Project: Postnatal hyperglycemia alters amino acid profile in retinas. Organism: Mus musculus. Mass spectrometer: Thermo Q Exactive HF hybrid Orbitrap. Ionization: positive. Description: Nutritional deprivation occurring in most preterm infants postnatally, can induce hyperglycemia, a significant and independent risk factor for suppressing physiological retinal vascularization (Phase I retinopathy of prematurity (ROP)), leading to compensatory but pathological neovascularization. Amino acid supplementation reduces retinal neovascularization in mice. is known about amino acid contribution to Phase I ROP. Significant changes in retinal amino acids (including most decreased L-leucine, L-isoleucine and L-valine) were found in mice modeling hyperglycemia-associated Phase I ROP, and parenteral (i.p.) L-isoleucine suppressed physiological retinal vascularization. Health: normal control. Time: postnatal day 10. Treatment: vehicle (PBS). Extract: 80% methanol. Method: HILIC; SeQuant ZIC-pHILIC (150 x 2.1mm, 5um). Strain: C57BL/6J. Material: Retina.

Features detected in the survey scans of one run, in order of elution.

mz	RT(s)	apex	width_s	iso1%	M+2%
94.9131	1520	3.3e5	8	-	-
94.9465	1520	2.4e5	20	-	-
422.8139	1520	7.5e4	38	-	-
81.9885	1520	6.9e4	31	-	-
318.7833	1522	8.0e4	19	-	-
398.7695	1522	6.4e4	34	-	-
876.5697	1522	4.9e4	27	34	-
624.7250	1522	3.8e4	57	-	-
480.7396	1522	3.8e4	21	-	-
938.5695	1522	3.2e4	27	43	75
254.8646	1522	3.2e4	30	-	-
298.8131	1523	2.9e5	38	-	-
414.7433	1523	2.8e5	19	-	-
676.6567	1523	1.3e5	27	15	54
576.7004	1523	1.3e5	24	-	-
218.8656	1523	8.6e4	41	-	-
300.8112	1523	8.1e4	40	-	-
460.7700	1523	8.0e4	38	-	-
838.6135	1523	7.8e4	27	20	59
178.9159	1523	7.2e4	16	-	-
194.8766	1523	6.8e4	36	-	-
452.6992	1523	6.4e4	20	-	-
522.7708	1523	6.3e4	59	-	-
578.6984	1523	6.2e4	21	-	-
776.6132	1523	5.6e4	28	38	88
354.7795	1523	5.5e4	54	-	-
362.8115	1523	4.7e4	39	-	-
642.6967	1523	4.6e4	23	-	-
814.5664	1523	3.7e4	5	-	-
516.6979	1523	3.3e4	18	-	-
370.7534	1525	2.9e5	19	-	-
260.8572	1525	1.6e5	40	-	-
738.6573	1525	1.5e5	24	17	56
416.7413	1525	1.3e5	20	-	-
372.7515	1525	1.1e5	20	-	-
288.0064	1525	1.0e5	53	-	-
514.6999	1525	7.3e4	20	-	-
178.8292	1525	7.2e4	18	-	-
342.8277	1525	5.7e4	20	-	-
375.2140	1525	5.2e4	49	18	-
94.8796	1525	4.7e4	8	-	-
442.7837	1525	4.3e4	23	-	-
176.7467	1525	4.2e4	7	-	-
180.8775	1525	4.1e4	20	-	-
552.6561	1525	3.7e4	23	-	-
454.6973	1525	3.5e4	24	-	-
94.9638	1525	3.0e4	12	-	-
280.8274	1526	7.2e4	20	-	-
96.9107	1526	6.0e4	21	-	-
96.9341	1526	5.3e4	27	-	-
542.7402	1526	3.3e4	21	-	-
94.9133	1527	3.5e5	8	-	-
94.9467	1527	2.0e5	10	-	-
236.8376	1527	5.0e4	19	-	-
98.9263	1529	1.4e5	29	-	-
178.8307	1529	6.3e4	18	-	-
94.9470	1530	3.5e5	6	-	-
176.8333	1530	2.6e5	9	-	-
176.9187	1530	2.1e5	6	-	-
250.8429	1530	5.7e4	32	-	-
96.9456	1530	5.6e4	18	-	-
178.9172	1530	4.9e4	20	-	-
96.9112	1530	4.9e4	9	-	-
878.5679	1530	3.8e4	27	-	-
614.6563	1530	3.3e4	25	27	-
198.9225	1531	1.1e5	51	-	-
251.0539	1531	6.4e4	49	-	-
245.9786	1531	3.2e4	43	-	-
176.9178	1532	3.1e5	19	-	-
94.9137	1532	2.8e5	16	-	-
380.7835	1532	5.9e4	23	-	-
176.8323	1535	2.1e5	10	-	-
176.9162	1535	1.1e5	11	-	-
252.0492	1536	5.5e4	50	-	-
277.0944	1537	3.6e4	53	-	-
94.9470	1539	2.0e5	13	-	-
94.9134	1545	1.1e5	8	-	-
606.7537	1558	4.6e4	14	-	-
444.7963	1558	3.9e4	15	-	-
338.8058	1558	3.3e4	15	-	-
344.8399	1559	6.2e4	18	-	-
382.7957	1559	3.3e4	15	-	-
590.7798	1559	3.1e4	12	-	-
282.8395	1560	1.3e5	17	-	-
200.8939	1562	2.2e5	21	-	-
322.8320	1562	3.8e4	17	-	-
328.8659	1563	4.2e4	21	-	-
266.8655	1565	1.1e5	22	-	-
234.8693	1565	4.5e4	23	-	-
300.8412	1565	3.0e4	23	-	-
178.9031	1570	4.7e4	37	-	-
306.8580	1570	3.9e4	19	-	-
180.9039	1570	3.0e4	50	-	-
184.9200	1572	1.8e5	39	-	-
250.8917	1574	9.9e4	44	-	-
218.8955	1576	6.6e4	48	-	-
209.0687	1577	3.9e4	70	-	-
312.8920	1577	3.7e4	41	-	-
180.8944	1577	2.9e4	40	-	-
290.8841	1580	3.9e4	40	-	-
284.8672	1581	3.8e4	47	-	-
